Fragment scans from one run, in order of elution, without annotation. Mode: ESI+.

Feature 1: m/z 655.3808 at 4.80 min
# m/z|rel. int.
201.1259|307
212.1019|584
229.1513|755
246.0894|743
280.1645|344
359.1769|896
425.2366|301
442.2646|999
443.2650|361
472.2535|801
509.2695|498
571.3260|882
572.3283|472
622.3549|462

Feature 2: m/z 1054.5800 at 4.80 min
# m/z|rel. int.
355.2372|67
419.2222|60
490.3106|137
518.2956|275
519.3096|72
537.3021|63
597.3562|67
631.3735|219
632.3802|65
760.4196|303
761.4301|216
923.4850|169
924.4991|174
1054.5828|999

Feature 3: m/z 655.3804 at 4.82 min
# m/z|rel. int.
229.1562|748
246.0908|659
280.1667|232
325.1838|288
359.1711|752
440.2787|259
442.2626|999
443.2668|250
458.2403|391
472.2616|876
509.2757|362
554.3015|257
571.3271|519
622.3519|358

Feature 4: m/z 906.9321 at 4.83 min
# m/z|rel. int.
347.1523|97
429.2596|50
579.2609|79
616.3553|81
682.3468|70
722.8661|52
769.3699|112
769.8817|99
862.9144|62
863.4106|69
863.9009|55
898.4183|117
903.4446|59
906.9328|999

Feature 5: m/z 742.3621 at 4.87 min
# m/z|rel. int.
120.0819|485
133.0873|655
184.0667|344
215.1154|471
312.1881|364
329.1790|364
330.2085|398
345.1612|423
606.0533|322
622.3010|421
700.3552|325
739.3990|338
739.9359|364
742.3517|999

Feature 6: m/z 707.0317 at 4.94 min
# m/z|rel. int.
120.0784|94
159.0959|104
218.0988|158
229.1530|999
230.1568|91
231.1660|68
243.1386|167
246.0904|195
263.1407|80
345.1566|238
373.1934|104
460.2282|73
566.2932|62
664.3720|63

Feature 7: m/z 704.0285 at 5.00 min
# m/z|rel. int.
120.0824|382
174.0858|327
202.0822|388
229.1528|999
235.1106|115
243.1305|112
331.1395|269
332.1327|105
345.1651|182
349.1531|473
448.2166|188
660.3525|143
698.0192|114
704.0198|522

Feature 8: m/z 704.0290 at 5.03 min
# m/z|rel. int.
120.0787|459
157.0579|122
174.0858|319
202.0801|466
229.1549|880
331.1367|407
349.1494|999
350.1550|358
448.2255|164
517.3063|156
660.8533|284
698.0151|167
698.6869|238
704.0298|684

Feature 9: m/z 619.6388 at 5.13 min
# m/z|rel. int.
127.0839|606
127.1378|530
136.0768|999
201.1208|739
215.1355|836
288.2333|764
345.1903|535
451.2314|566
492.2315|586
499.0748|556
510.8955|683
564.3075|907
575.8397|550
612.3192|866

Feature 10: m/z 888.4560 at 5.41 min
# m/z|rel. int.
201.1237|260
382.1960|477
495.2743|375
627.5260|857
628.5460|444
629.5483|478
630.5491|424
777.9258|783
778.4387|529
778.9148|573
789.4187|256
793.4507|539
877.9598|618
888.4539|999

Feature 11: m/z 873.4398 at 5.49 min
# m/z|rel. int.
175.0910|88
260.1059|61
345.1972|283
373.1941|146
374.2052|66
504.2351|56
505.2326|53
619.2703|50
704.3758|53
717.3915|51
831.4286|58
871.4382|915
871.7718|999
873.4337|131

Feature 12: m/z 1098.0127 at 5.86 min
# m/z|rel. int.
177.1134|76
231.0829|59
356.2915|74
427.2191|76
604.2517|90
670.3238|63
998.0394|89
999.5220|66
1022.7783|85
1083.9762|81
1095.2421|73
1095.5674|92
1096.0948|63
1098.0167|999

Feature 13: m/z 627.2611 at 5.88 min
# m/z|rel. int.
145.0969|96
157.1026|103
159.0923|94
185.1309|314
264.2654|120
282.2740|125
359.1628|130
403.1691|113
447.1935|170
467.2633|101
507.2264|217
567.2461|620
624.0317|116
627.2672|999

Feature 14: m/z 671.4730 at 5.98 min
# m/z|rel. int.
120.1071|95
129.1014|727
136.0736|102
186.1249|999
197.1702|177
243.1433|174
390.1701|98
435.3427|108
453.3381|123
538.4307|98
548.4149|241
566.4296|561
567.4289|192
671.4693|814

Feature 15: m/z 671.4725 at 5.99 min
# m/z|rel. int.
129.1011|768
138.0584|92
186.1236|999
197.1659|149
243.1472|140
338.2187|81
404.2488|74
453.3452|108
538.4373|130
548.4195|202
549.4156|77
550.4420|92
566.4299|406
671.4758|555

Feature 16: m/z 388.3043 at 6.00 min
# m/z|rel. int.
105.0678|454
144.1031|999
151.0742|529
167.0203|400
179.1220|400
193.1195|400
211.1094|443
216.1302|480
223.1232|373
226.1130|378
256.2713|513
308.1392|459
337.6704|405
349.2485|497

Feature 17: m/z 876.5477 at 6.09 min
# m/z|rel. int.
264.2687|457
265.2710|46
266.2828|57
282.2780|676
283.2845|146
300.2863|77
414.3174|46
437.1892|69
444.3307|482
445.3297|78
446.3371|111
462.3423|999
463.3440|198
484.3236|46

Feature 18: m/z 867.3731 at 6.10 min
# m/z|rel. int.
381.1888|31
437.1794|44
453.1657|999
454.1669|276
455.1711|115
456.1633|52
481.2148|30
484.3198|30
604.5311|35
605.5633|37

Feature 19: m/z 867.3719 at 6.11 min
# m/z|rel. int.
437.1924|55
453.1656|999
454.1678|257
455.1655|126
603.5239|40
605.5448|30

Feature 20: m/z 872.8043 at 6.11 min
# m/z|rel. int.
187.1391|122
215.1357|166
437.1940|285
444.3320|93
453.1651|449
454.1770|395
455.1761|307
462.2473|110
462.3445|999
534.7788|93
575.3287|93
790.4340|105
794.4382|115
833.4458|200

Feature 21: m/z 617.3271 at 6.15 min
# m/z|rel. int.
136.1208|99
143.0836|174
155.0852|96
157.1017|313
158.1075|107
186.0757|85
194.1068|136
240.1724|999
241.1784|365
283.0130|176
300.1877|125
337.2665|127
437.1912|124
598.8072|83

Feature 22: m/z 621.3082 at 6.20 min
# m/z|rel. int.
136.0749|94
137.0961|48
157.0976|49
189.1655|46
203.1767|84
240.1731|92
241.1734|86
249.1587|87
269.2263|71
361.2737|999
362.2796|196
502.2335|53
561.7758|49
562.2563|92

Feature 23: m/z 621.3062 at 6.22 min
# m/z|rel. int.
129.0993|51
137.1300|57
175.1435|59
184.0758|52
203.1737|115
233.1532|59
241.1753|68
249.1629|108
250.1552|62
311.1236|70
361.2731|999
361.4084|68
362.2765|204
363.2695|79

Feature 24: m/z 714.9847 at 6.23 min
# m/z|rel. int.
136.0781|105
184.0716|298
201.0926|86
280.2651|112
458.2495|77
512.2532|75
554.3216|73
577.5351|76
625.6030|84
654.2915|75
657.7919|102
687.9987|91
713.2957|489
714.9780|999

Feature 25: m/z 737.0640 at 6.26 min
# m/z|rel. int.
243.1104|319
249.1581|999
277.1529|622
332.1539|463
403.1925|474
419.2273|488
485.2353|304
518.3038|346
569.8071|309
595.8193|396
631.3859|347
645.3218|373
725.8938|308
726.3965|530

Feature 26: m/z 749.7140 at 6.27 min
# m/z|rel. int.
136.0745|268
184.0728|999
249.1601|694
250.1597|131
277.1542|579
348.1896|247
361.2747|372
392.2887|215
518.2980|98
605.5434|128
606.5507|268
746.5957|315
747.6016|358
749.7077|134

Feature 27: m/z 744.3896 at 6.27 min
# m/z|rel. int.
184.0721|999
185.0764|99
249.1590|214
277.1537|91
419.2279|80
483.2941|77
518.7938|91
603.5295|251
604.5326|83
605.5423|196
606.5591|98
726.4219|75
735.3677|71
742.5734|161

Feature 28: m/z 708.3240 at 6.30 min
# m/z|rel. int.
137.0381|197
161.0948|189
184.0727|734
266.1906|632
267.2033|261
337.1088|213
382.2102|192
468.2320|318
528.2560|260
589.3174|240
617.2041|182
648.2958|999
649.3098|257
661.3823|187

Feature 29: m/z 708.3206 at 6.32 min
# m/z|rel. int.
149.0609|63
184.0751|257
266.1899|138
267.1955|101
271.1715|54
337.1047|137
354.3127|53
395.1112|93
395.1892|54
563.5372|62
588.2843|90
648.3007|430
649.3035|82
708.3207|999

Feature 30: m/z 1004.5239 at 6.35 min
# m/z|rel. int.
136.0734|251
283.1289|663
284.1291|236
343.1984|133
414.1686|999
415.1707|318
416.1742|121
513.2326|382
514.2372|184
701.2947|123
866.7960|146
867.1330|177
964.8368|148
1004.5247|212

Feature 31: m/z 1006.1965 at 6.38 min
# m/z|rel. int.
136.0732|176
283.1293|955
284.1320|163
295.1118|159
414.1696|999
415.1711|349
416.1705|190
513.2353|497
701.2990|144
866.7993|288
964.8453|313
965.1739|145
998.5187|150
1004.5240|281

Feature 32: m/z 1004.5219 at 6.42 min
# m/z|rel. int.
136.0756|187
283.1281|725
284.1272|187
295.1094|200
414.1675|999
415.1688|194
502.2952|182
503.2925|144
513.2366|413
524.2732|314
701.3018|164
964.5188|118
964.8290|140
965.1605|155

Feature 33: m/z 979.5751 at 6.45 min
# m/z|rel. int.
337.2718|766
338.2800|144
339.2847|92
361.2725|999
362.2726|133
364.2861|68
392.2237|44
478.2892|396
479.3227|47
480.3143|43
502.2906|370
503.2932|247
618.5806|44
661.3335|43

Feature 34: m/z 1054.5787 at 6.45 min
# m/z|rel. int.
147.0723|78
148.0842|90
159.0909|70
358.1703|999
358.3333|80
359.1786|201
361.2684|131
445.2698|89
471.2523|232
524.2736|175
542.3211|101
1018.5186|100
1047.1921|71
1054.5681|207

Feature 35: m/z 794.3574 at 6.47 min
# m/z|rel. int.
176.1270|38
184.0712|259
202.0773|42
341.1530|36
358.1701|73
437.1861|52
462.7401|41
605.5471|266
606.5522|363
607.5613|218
653.5466|36
734.3276|55
790.5775|53
794.3528|999

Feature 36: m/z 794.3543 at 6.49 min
# m/z|rel. int.
175.1260|48
184.0717|391
259.0975|89
358.1724|164
359.1708|63
413.2516|47
516.2305|59
605.5468|510
606.5460|380
607.5618|64
790.5701|64
791.5680|51
792.5586|55
794.3546|999

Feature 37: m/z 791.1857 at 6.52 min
# m/z|rel. int.
184.0731|398
292.2025|86
352.2251|71
412.2439|101
472.2714|57
603.5370|626
604.5397|220
605.5482|999
606.5517|312
607.5572|82
712.3448|64
787.6058|68
788.5988|54
789.3898|58

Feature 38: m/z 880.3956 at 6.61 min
# m/z|rel. int.
141.0671|94
159.0893|92
184.0743|98
283.0148|128
319.2279|96
359.1805|65
438.2638|69
439.2644|64
601.5240|63
603.5322|167
604.5288|107
761.3478|68
821.3845|68
880.3907|999

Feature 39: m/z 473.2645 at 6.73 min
# m/z|rel. int.
194.9986|34
313.2706|176
314.2691|35
353.2616|33
415.2173|137
433.2318|999
449.2010|43
467.1954|51

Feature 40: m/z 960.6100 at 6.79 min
# m/z|rel. int.
339.2884|999
340.2917|207
480.3073|442
481.3106|104
524.2977|33

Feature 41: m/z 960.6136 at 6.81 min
# m/z|rel. int.
184.0680|49
339.2894|999
340.2901|240
341.2961|58
404.2555|55
480.3095|360
481.3110|77
524.3016|41
544.3353|79
545.3428|54
584.3148|30

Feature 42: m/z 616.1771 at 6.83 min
# m/z|rel. int.
98.0589|62
138.0553|195
144.0651|100
264.2666|259
281.1346|71
282.2777|144
313.2717|88
321.1766|72
498.1357|64
526.6929|68
557.1561|317
558.1581|220
614.1964|112
616.1770|999

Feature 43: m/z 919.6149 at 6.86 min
# m/z|rel. int.
339.2865|205
340.2942|83
397.2666|110
398.2669|46
422.3029|179
440.3125|964
441.3126|240
462.2960|178
480.3062|999
481.3110|236
482.3120|88
482.3602|178
483.3636|59
504.3391|42

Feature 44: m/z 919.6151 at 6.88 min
# m/z|rel. int.
339.2859|566
397.2650|124
422.2993|179
438.2951|196
439.2942|72
440.3065|818
441.3194|161
462.2951|234
463.2911|75
480.3058|999
481.3118|235
482.3577|779
483.3680|196
504.3414|155

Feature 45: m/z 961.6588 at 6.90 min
# m/z|rel. int.
184.0744|105
339.2906|112
438.2952|45
462.2942|68
480.3093|291
481.3086|55
482.3582|947
483.3626|253
484.3671|44
504.3410|55
522.3548|999
523.3570|328
524.2919|44
524.3594|87

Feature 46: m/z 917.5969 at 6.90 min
# m/z|rel. int.
284.2905|31
339.2887|264
340.2917|77
420.2860|37
438.2963|301
439.2997|60
462.3001|133
463.3044|47
480.3053|693
481.3104|208
482.3582|999
483.3629|201

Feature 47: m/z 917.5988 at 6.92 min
# m/z|rel. int.
339.2875|322
340.2935|77
419.2581|53
438.2971|416
439.2996|100
462.3033|124
463.3065|57
480.3106|515
480.3408|960
481.3115|208
481.3436|195
482.2592|73
482.3581|999
483.3619|218

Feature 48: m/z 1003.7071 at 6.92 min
# m/z|rel. int.
184.0735|47
480.3418|348
481.3463|64
482.3589|485
483.3616|145
484.3657|84
502.3283|40
504.3451|49
522.3561|999
523.3549|364
524.3621|92
544.3453|47
1001.6918|241
1003.7058|232

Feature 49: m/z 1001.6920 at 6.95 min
# m/z|rel. int.
104.1067|130
149.1342|97
184.0731|110
366.1372|101
480.2982|146
480.3463|563
481.3481|232
482.3628|217
503.2510|120
522.3506|999
523.3564|246
544.3578|120
563.2703|190
1001.6999|332

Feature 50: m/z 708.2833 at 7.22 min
# m/z|rel. int.
184.0725|621
185.0782|78
264.2676|34
267.2856|32
312.2929|39
316.3270|32
339.2863|39
365.1349|999
366.1361|241
379.1535|32
467.7258|32
496.3797|34
564.5488|70
648.3871|33

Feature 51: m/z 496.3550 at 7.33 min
# m/z|rel. int.
127.0381|104
184.0706|520
185.0967|215
277.1583|133
322.1597|187
324.2702|107
331.3060|190
353.3035|176
393.2912|999
394.2931|174
395.3010|123
452.3668|360
453.3704|169
494.3589|131

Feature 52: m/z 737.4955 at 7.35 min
# m/z|rel. int.
133.0823|49
184.0719|846
185.0782|128
293.2802|37
341.3073|45
361.2691|122
370.2903|37
380.2407|999
381.2417|130
650.3203|38
705.3452|35
734.5631|51
735.5752|55
737.5065|133

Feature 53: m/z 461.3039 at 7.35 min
# m/z|rel. int.
116.0532|84
121.0993|82
144.0158|128
151.1140|78
162.0224|125
210.0117|70
254.2806|136
269.2292|84
292.2982|82
312.2720|999
313.2983|72
322.2466|70
416.2758|77
443.2889|76

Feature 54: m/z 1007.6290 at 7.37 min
# m/z|rel. int.
341.3049|231
342.3066|52
421.2801|43
464.3123|209
465.3161|50
482.3234|999
483.3265|253
524.3663|89
525.3681|34
526.3154|107

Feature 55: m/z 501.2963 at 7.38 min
# m/z|rel. int.
341.3031|75
361.2705|104
362.2753|47
363.2976|37
381.3015|32
443.2495|128
461.2645|999
462.2643|42
477.2318|44
495.2351|47

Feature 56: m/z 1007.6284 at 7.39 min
# m/z|rel. int.
184.0706|34
341.3021|65
464.3083|68
482.3233|378
483.3262|77
524.3705|999
525.3727|294
526.3039|31
526.3788|60

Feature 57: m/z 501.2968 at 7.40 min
# m/z|rel. int.
120.9639|72
269.2277|61
291.2280|45
341.2977|68
359.2110|50
361.2713|140
362.2729|52
363.2808|43
381.3112|38
443.2555|197
444.2547|44
461.2631|999
462.2668|44
477.2310|56

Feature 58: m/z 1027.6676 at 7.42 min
# m/z|rel. int.
86.0981|56
184.0704|42
209.0945|47
341.2966|44
487.2802|61
524.3687|308
525.3812|84
546.3491|999
546.4410|65
546.7742|49
547.3549|288
548.3026|41
548.3544|50
731.5707|51

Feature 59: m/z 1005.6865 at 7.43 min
# m/z|rel. int.
104.1088|42
341.3048|44
464.3214|33
482.3199|108
483.3240|44
524.3680|999
525.3738|286
526.3660|38
546.3458|68

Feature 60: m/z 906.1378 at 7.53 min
# m/z|rel. int.
184.0671|157
366.1418|124
415.2794|114
468.3423|241
529.3304|118
547.3480|119
627.5267|999
628.5351|603
629.5511|567
630.5467|175
889.5380|190
889.5752|187
900.4383|108
906.1285|480

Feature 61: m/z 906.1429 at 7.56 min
# m/z|rel. int.
184.0710|138
400.3386|156
468.3430|96
469.3502|139
533.3754|103
572.3560|127
627.5338|999
628.5381|584
629.5505|407
630.5510|137
758.8599|100
827.9459|105
889.5523|157
906.1479|651

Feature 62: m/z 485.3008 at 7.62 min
# m/z|rel. int.
153.0906|62
176.9892|107
195.0022|78
220.0360|71
310.3130|46
337.9792|44
341.3026|136
395.2100|47
427.2646|64
445.2704|999
446.2640|59
479.2569|43
482.2575|53
482.3711|54

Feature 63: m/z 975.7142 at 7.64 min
# m/z|rel. int.
104.1048|76
136.0789|59
466.3390|59
508.3752|999
509.3769|258
510.2874|121
510.3909|736
511.3940|266
632.6219|101
633.3370|53
738.5470|56
896.4871|53
907.5456|65
911.9820|66

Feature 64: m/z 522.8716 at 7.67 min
# m/z|rel. int.
88.0417|82
104.1055|150
117.0889|128
155.0123|142
184.0730|769
339.2876|105
340.2917|91
341.3058|999
354.2958|162
367.1727|67
415.3682|64
421.2717|120
447.3164|64
521.2655|113

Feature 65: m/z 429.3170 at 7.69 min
# m/z|rel. int.
123.0821|43
123.1194|52
135.1156|43
172.0763|49
190.9671|90
216.9760|126
236.1642|59
253.1335|46
328.1846|77
355.2454|44
429.3168|999

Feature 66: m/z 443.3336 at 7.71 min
# m/z|rel. int.
113.0599|31
136.0645|49
165.0873|999
167.1010|35
181.1179|293
182.1216|52
186.1283|31
297.2056|73
298.2073|41
325.2274|41
443.3314|379

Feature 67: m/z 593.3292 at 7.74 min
# m/z|rel. int.
157.0140|53
210.9635|60
211.0929|50
219.1485|48
257.1410|49
311.2562|48
358.2743|53
362.1901|60
404.2143|49
408.2117|49
473.2771|58
482.2934|67
533.3121|87
593.3280|999

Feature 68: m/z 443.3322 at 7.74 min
# m/z|rel. int.
121.1011|77
123.1126|59
165.0891|593
166.0835|63
175.1568|69
181.1228|459
184.0766|68
192.9559|75
194.1157|110
223.0824|77
297.1984|110
337.1981|60
426.2096|67
443.3341|999

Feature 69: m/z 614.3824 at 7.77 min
# m/z|rel. int.
126.0529|233
138.0539|999
168.0638|338
186.0782|197
204.0864|597
264.2672|962
265.2724|254
282.2767|115
366.1414|246
490.4977|100
502.4951|108
503.5015|100
520.5119|289
521.5076|205

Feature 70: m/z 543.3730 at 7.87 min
# m/z|rel. int.
117.0863|175
175.1300|237
184.0713|133
186.1247|163
190.1575|119
207.1352|224
234.1466|279
235.1536|123
294.1699|575
312.1789|999
313.1899|202
371.2325|210
390.2556|136
448.2978|109

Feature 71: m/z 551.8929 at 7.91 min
# m/z|rel. int.
108.0869|170
175.1317|328
233.1752|165
272.1310|148
299.1579|165
313.1990|164
385.2145|222
389.2487|515
429.2897|134
447.2991|245
489.2991|212
545.3793|138
548.3029|164
549.3212|999

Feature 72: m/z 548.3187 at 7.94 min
# m/z|rel. int.
176.1393|108
207.1348|119
234.1501|999
235.1504|107
253.1466|162
298.1753|126
316.1546|98
336.1895|101
389.2454|96
411.2855|109
436.1996|187
488.2931|202
505.3311|149
548.3188|663

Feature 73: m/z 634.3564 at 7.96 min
# m/z|rel. int.
184.0706|206
187.1071|97
233.1543|87
242.1544|69
260.1612|187
261.1672|86
278.1802|79
339.1993|85
392.8917|69
462.2055|137
516.3293|62
574.3373|258
575.3479|61
634.3511|999

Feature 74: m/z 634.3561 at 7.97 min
# m/z|rel. int.
113.0723|103
131.0810|127
145.0968|187
168.0665|111
184.0707|372
203.1783|109
205.1195|123
257.2253|110
260.1673|127
454.2771|125
574.3287|218
574.3745|110
575.3514|267
634.3586|999

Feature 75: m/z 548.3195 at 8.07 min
# m/z|rel. int.
104.1079|310
125.0132|97
178.0941|87
184.0730|999
190.1335|78
241.1035|132
296.1687|99
341.2990|88
376.1780|159
436.1986|112
437.2161|104
488.2942|238
497.1741|97
548.3188|349

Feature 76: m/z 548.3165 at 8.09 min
# m/z|rel. int.
159.0979|80
162.1290|93
184.0740|999
185.0817|69
189.1272|80
195.1010|114
248.1290|71
266.2861|101
329.1836|73
428.2644|123
440.2204|70
488.3046|94
545.3704|80
548.3212|354

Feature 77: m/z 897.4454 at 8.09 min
# m/z|rel. int.
184.0746|298
187.1437|75
331.2002|93
340.2234|75
373.3607|137
421.2595|80
651.3307|73
734.5555|75
787.4848|97
837.4250|81
841.6213|85
881.7536|76
895.4475|144
897.4482|999

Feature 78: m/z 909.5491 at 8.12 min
# m/z|rel. int.
184.0754|343
187.1510|66
224.1258|65
283.0193|999
341.3164|72
487.2952|68
627.5297|96
628.5380|224
629.5471|296
630.5501|180
649.5212|102
650.5203|68
653.5460|79
909.5416|175

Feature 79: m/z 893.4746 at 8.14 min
# m/z|rel. int.
184.0691|380
206.2040|169
207.1142|159
273.1671|187
335.2697|443
341.3006|154
395.2990|221
398.2161|164
399.2318|276
627.5385|287
629.5504|999
630.5516|994
631.5510|533
832.4858|258

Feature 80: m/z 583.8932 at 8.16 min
# m/z|rel. int.
185.1287|124
187.1464|126
197.1186|183
221.1419|146
302.7087|137
338.3250|133
387.2419|140
389.0847|144
389.2582|170
429.2649|157
447.2976|356
448.2952|153
582.1449|123
583.8911|999

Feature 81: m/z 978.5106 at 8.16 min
# m/z|rel. int.
184.0587|87
247.2430|91
330.3183|135
369.2118|84
421.3214|109
429.2293|117
481.3334|112
541.3582|167
552.3264|97
574.4101|89
603.5366|88
890.4459|79
956.8035|90
978.5016|999

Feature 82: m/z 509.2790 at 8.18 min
# m/z|rel. int.
136.9280|18
193.1894|24
209.0788|17
235.1006|22
236.1268|26
328.1540|18
337.2045|17
340.3133|17
377.1680|19
428.3440|30
450.2634|20
453.2140|131
506.3381|23
509.2798|999

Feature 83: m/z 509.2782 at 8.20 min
# m/z|rel. int.
81.0683|42
85.0265|45
118.9445|40
184.0710|76
223.2009|55
269.1416|46
293.0935|38
426.2397|54
450.1534|41
451.3050|44
453.2163|89
477.2200|46
506.3165|68
509.2780|999

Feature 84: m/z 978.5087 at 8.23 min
# m/z|rel. int.
200.1537|86
207.1150|98
252.2692|94
365.2528|90
387.2661|108
425.2592|123
481.3364|231
542.3638|168
664.3519|128
725.3542|263
749.5330|111
858.4879|92
918.4850|94
978.4995|999

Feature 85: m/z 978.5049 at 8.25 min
# m/z|rel. int.
163.0770|82
215.1407|82
235.1613|115
357.2334|92
367.1517|95
424.2507|163
427.2238|115
489.1878|86
587.2051|81
601.3591|94
730.4639|89
763.3848|93
885.7051|83
978.4978|999

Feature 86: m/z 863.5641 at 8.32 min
# m/z|rel. int.
93.0687|50
184.0721|336
185.0757|54
264.2614|56
267.2667|57
283.1767|50
339.2852|60
599.4937|53
601.5177|127
602.5298|189
603.5315|999
604.5419|199
605.5563|139
606.5542|186

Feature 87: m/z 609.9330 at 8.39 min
# m/z|rel. int.
117.0872|442
175.1335|771
186.1259|244
215.1417|474
233.1735|999
291.2112|642
329.1884|256
331.2096|649
389.2571|659
429.2751|246
445.2759|272
447.2926|265
449.3101|242
563.3767|403

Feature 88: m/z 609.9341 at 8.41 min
# m/z|rel. int.
117.0913|370
175.1323|627
233.1732|451
273.1888|341
302.2058|425
308.1486|317
309.2323|600
331.2121|432
372.2447|329
389.2489|814
447.2935|999
448.3082|315
563.3734|564
607.3869|351

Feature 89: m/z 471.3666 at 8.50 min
# m/z|rel. int.
165.0880|999
166.0891|170
167.1035|44
181.1199|611
325.2330|243

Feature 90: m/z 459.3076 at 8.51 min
# m/z|rel. int.
127.0777|24
149.1299|17
175.1465|17
185.0759|23
205.1655|15
303.1319|16
403.3134|18
415.1663|16
456.1807|20
457.3491|224
459.3087|999

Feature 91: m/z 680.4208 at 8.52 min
# m/z|rel. int.
168.0667|30
173.1136|37
184.0728|999
401.3515|33
426.2586|37
495.2550|35
495.4048|131
496.4059|39
551.3176|46
607.3878|45
678.4741|97
680.4181|344

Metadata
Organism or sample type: Homo sapiens
Acquired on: maXis
Study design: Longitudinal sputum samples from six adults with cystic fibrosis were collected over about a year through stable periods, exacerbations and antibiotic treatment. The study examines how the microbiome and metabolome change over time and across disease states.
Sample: clinical group: cystic fibrosis; extract: ethyl acetate and methanol; method: Bruker maXis Impact II, C18 reversed-phase LC-MS/MS; material: sputum
Title: Longitudinal CF Sputum Samples
Accession: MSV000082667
